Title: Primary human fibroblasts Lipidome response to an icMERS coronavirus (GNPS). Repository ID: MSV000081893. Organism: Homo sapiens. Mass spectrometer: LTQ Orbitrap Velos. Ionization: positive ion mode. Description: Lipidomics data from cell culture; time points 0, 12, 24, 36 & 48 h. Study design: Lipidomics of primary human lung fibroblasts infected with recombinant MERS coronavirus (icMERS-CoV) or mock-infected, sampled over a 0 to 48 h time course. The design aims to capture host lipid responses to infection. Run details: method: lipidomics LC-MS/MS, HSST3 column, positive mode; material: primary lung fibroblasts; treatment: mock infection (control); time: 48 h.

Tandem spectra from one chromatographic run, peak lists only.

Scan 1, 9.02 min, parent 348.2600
strong (>30%): 292.2104 306.1891
medium (5-30%): 264.1248 316.1564 330.2389 331.2439
weak (<5%): 213.0972 313.2539

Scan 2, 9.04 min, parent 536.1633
strong (>30%): 149.0445 281.0506 299.0611 415.0356
medium (5-30%): 167.0551 221.0836 223.0629 239.0942 326.9647 341.0170 344.9755 359.0276

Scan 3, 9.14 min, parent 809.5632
strong (>30%): 208.0887 434.3364 624.7358 679.5294 735.6312 749.5775 751.6440 760.3667 773.5657 791.5258 792.6108
medium (5-30%): 409.3777 413.2666 449.2145 722.8766 737.5682 775.5541 777.7620

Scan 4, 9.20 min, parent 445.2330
strong (>30%): 429.0298
medium (5-30%): 341.0834 371.2443 387.3499 413.2797 427.2686
weak (<5%): 253.1761 255.0966 311.1920 343.2169 385.1368 426.2892

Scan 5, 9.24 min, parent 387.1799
strong (>30%): 105.0713 281.1192 369.2592
medium (5-30%): 119.0883 127.0270 144.9963 233.1704 245.0756 263.0957 265.1328 313.2728 331.2817 355.2564 370.4080
weak (<5%): 97.0648 327.2931

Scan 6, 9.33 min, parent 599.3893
strong (>30%): 216.0700 298.1667 302.1595 385.2748 416.2217 467.3734
medium (5-30%): 424.3957 538.4190 581.3801
weak (<5%): 159.0373 184.1730

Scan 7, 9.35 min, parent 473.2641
strong (>30%): 371.3216 372.3727 455.4147 456.3050
medium (5-30%): 253.2149 265.2483 302.3148 332.3211 353.3983 357.3376 373.3154 413.2645 415.3778 417.3403 425.3892 426.4184 441.3267 454.4842

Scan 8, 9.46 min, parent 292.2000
strong (>30%): 274.2385 275.1503
medium (5-30%): 169.1999 201.2536 209.1836 218.2198 233.1649 234.2362 235.2748 236.1727 246.2003 250.2766 251.2222 256.1430 257.1648 260.2203 264.3222 273.2049

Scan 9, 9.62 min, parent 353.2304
strong (>30%): 335.2766
medium (5-30%): 123.0578 171.1359 235.1560 237.1470 265.2075 277.1931 279.2436 293.1953 295.2155 307.2779 317.3362 321.2189 336.1809
weak (<5%): 195.1147 251.2153 297.0903

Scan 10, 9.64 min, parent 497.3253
strong (>30%): 410.2605 479.3782
medium (5-30%): 307.2720 309.2157 365.3137 367.3391 379.3337 409.3418 423.4271 437.4088 439.2941 451.3500 452.9401 461.4024 462.3477 465.2993 478.5646 480.3749

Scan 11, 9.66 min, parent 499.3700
strong (>30%): 184.1833 302.1916 399.3540 481.3701
medium (5-30%): 116.0848 123.1500 198.1830 227.2237 267.2500 272.1855 359.3883 411.3846 412.3842 424.4007 439.3023 441.3889 467.3899 482.3152

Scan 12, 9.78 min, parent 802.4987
strong (>30%): 617.7445 715.7108 758.3712 784.7734
medium (5-30%): 269.1731 427.3000 554.4094 615.5151 717.4131 726.4155 728.5029 739.5665 742.6005 744.4952 766.7271 767.5850 770.4799 772.7015
